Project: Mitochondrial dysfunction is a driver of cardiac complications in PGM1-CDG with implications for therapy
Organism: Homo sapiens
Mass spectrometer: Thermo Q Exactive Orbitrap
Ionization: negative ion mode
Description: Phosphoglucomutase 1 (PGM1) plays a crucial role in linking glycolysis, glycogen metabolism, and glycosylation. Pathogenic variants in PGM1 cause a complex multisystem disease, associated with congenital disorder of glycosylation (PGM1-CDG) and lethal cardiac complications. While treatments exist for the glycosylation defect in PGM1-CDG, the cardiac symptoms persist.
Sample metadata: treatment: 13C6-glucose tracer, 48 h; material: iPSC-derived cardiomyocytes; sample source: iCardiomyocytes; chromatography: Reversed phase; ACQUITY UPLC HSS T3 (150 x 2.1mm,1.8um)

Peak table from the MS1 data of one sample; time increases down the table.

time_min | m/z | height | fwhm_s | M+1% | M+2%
10.44 | 182.997 | 1.1e6 | 68 | - | -
10.44 | 540.055 | 6.2e5 | 12 | 19 | -
10.44 | 213.038 | 1.7e6 | 69 | - | -
10.45 | 169.012 | 1.1e7 | 6 | - | -
10.46 | 130.944 | 1.3e7 | 5 | - | -
10.46 | 105.019 | 5.9e5 | 143 | - | -
10.46 | 89.013 | 4.7e5 | 76 | - | -
10.51 | 122.025 | 4.7e6 | 72 | - | -
10.51 | 199.038 | 8.8e5 | 15 | - | -
10.53 | 117.929 | 5.0e6 | 9 | - | -
10.53 | 121.030 | 4.6e6 | 72 | - | -
10.53 | 185.043 | 4.2e6 | 105 | 7 | -
10.53 | 116.921 | 4.1e6 | 76 | - | -
10.53 | 162.894 | 2.4e6 | 239 | - | -
10.53 | 145.062 | 2.1e6 | 167 | - | -
10.53 | 142.020 | 1.8e6 | 265 | - | -
10.53 | 160.893 | 1.6e6 | 228 | - | -
10.53 | 158.893 | 8.1e5 | 9 | - | -
10.53 | 202.904 | 7.9e5 | 138 | - | -
10.55 | 142.051 | 5.0e5 | 141 | - | -
10.56 | 168.991 | 5.9e6 | 11 | - | -
10.59 | 204.904 | 1.1e6 | 153 | - | -
10.59 | 158.893 | 7.9e5 | 12 | - | -
10.60 | 168.991 | 7.6e6 | 12 | - | -
10.60 | 117.929 | 4.8e6 | 9 | - | -
10.60 | 159.894 | 1.6e6 | 235 | - | -
10.60 | 161.894 | 9.7e5 | 230 | - | -
10.60 | 201.905 | 7.1e5 | 143 | - | -
10.63 | 130.944 | 1.5e7 | 9 | - | -
10.66 | 250.994 | 1.2e6 | 21 | - | -
10.69 | 155.002 | 1.0e7 | 33 | - | -
10.69 | 132.924 | 4.8e6 | 25 | - | -
10.69 | 116.921 | 4.0e6 | 13 | - | -
10.69 | 99.926 | 3.1e6 | 273 | - | -
10.69 | 174.114 | 1.1e6 | 274 | - | -
10.69 | 133.924 | 5.5e5 | 232 | - | -
10.70 | 100.934 | 7.0e6 | 94 | - | -
10.76 | 96.970 | 1.7e7 | 3 | - | -
10.77 | 139.038 | 4.4e5 | 61 | - | -
10.78 | 158.893 | 7.2e5 | 2 | - | -
10.84 | 130.944 | 1.2e7 | 5 | - | -
10.84 | 158.893 | 7.7e5 | 5 | - | -
10.85 | 100.934 | 6.8e6 | 5 | - | -
10.85 | 190.072 | 1.2e6 | 15 | - | -
10.86 | 96.970 | 1.4e7 | 15 | - | -
10.91 | 130.944 | 1.4e7 | 5 | - | -
10.92 | 119.035 | 6.1e6 | 32 | - | -
10.92 | 132.924 | 4.0e6 | 23 | - | -
10.92 | 295.042 | 2.6e6 | 17 | 9 | 9
10.97 | 130.944 | 1.4e7 | 5 | - | -
10.98 | 100.934 | 6.5e6 | 5 | - | -
10.98 | 158.893 | 7.3e5 | 8 | - | -
10.99 | 116.921 | 3.5e6 | 13 | - | -
11.00 | 130.945 | 1.3e7 | 3 | - | -
11.02 | 323.028 | 6.5e5 | 16 | - | -
11.05 | 100.934 | 6.7e6 | 4 | - | -
11.06 | 174.909 | 5.6e5 | 247 | - | -
11.07 | 212.075 | 8.5e6 | 58 | - | -
11.07 | 158.893 | 7.1e5 | 5 | - | -
11.08 | 170.911 | 5.1e5 | 226 | - | -
11.11 | 158.893 | 7.2e5 | 3 | - | -
11.15 | 162.020 | 8.8e5 | 147 | - | -
11.15 | 118.030 | 7.6e5 | 290 | - | -
11.19 | 160.062 | 1.3e6 | 18 | - | -
11.28 | 352.158 | 5.0e6 | 158 | - | -
11.28 | 158.893 | 6.6e5 | 9 | - | -
11.29 | 159.122 | 5.0e5 | 216 | - | -
11.29 | 119.025 | 4.5e5 | 179 | - | -
11.30 | 176.909 | 9.2e5 | 227 | - | -
11.30 | 390.231 | 6.9e5 | 60 | - | -
11.30 | 230.176 | 6.8e5 | 190 | - | -
11.30 | 168.067 | 6.2e5 | 213 | - | -
11.30 | 174.020 | 4.5e5 | 245 | - | -
11.31 | 100.934 | 6.5e6 | 10 | - | -
11.33 | 155.002 | 9.3e6 | 5 | - | -
11.37 | 353.161 | 6.8e5 | 151 | - | -
11.39 | 130.944 | 1.4e7 | 14 | - | -
11.39 | 100.934 | 6.6e6 | 6 | - | -
11.40 | 119.035 | 6.5e6 | 25 | - | -
11.40 | 246.135 | 5.0e5 | 106 | - | -
11.43 | 101.025 | 9.5e6 | 70 | - | -
11.44 | 87.045 | 1.1e7 | 23 | - | -
11.46 | 103.040 | 1.7e7 | 4 | - | -
11.46 | 155.002 | 9.6e6 | 8 | - | -
11.46 | 234.135 | 2.1e6 | 143 | - | -
11.46 | 204.088 | 2.0e6 | 35 | - | -
11.51 | 155.002 | 8.5e6 | 3 | - | -
11.53 | 101.025 | 9.9e6 | 2 | - | -
11.55 | 173.910 | 5.4e5 | 232 | - | -
11.56 | 155.002 | 9.5e6 | 8 | - | -
11.56 | 100.934 | 7.2e6 | 15 | - | -
11.56 | 172.958 | 3.3e6 | 172 | - | -
11.57 | 232.979 | 6.2e5 | 188 | - | -
11.57 | 101.025 | 1.2e7 | 2 | - | -
11.60 | 87.045 | 1.6e7 | 4 | - | -
11.60 | 101.025 | 1.3e7 | 3 | - | -
11.61 | 162.023 | 4.4e5 | 16 | - | -
11.63 | 154.948 | 5.5e5 | 188 | - | -
11.65 | 103.040 | 1.6e7 | 5 | - | -
11.65 | 122.025 | 4.2e6 | 117 | - | -
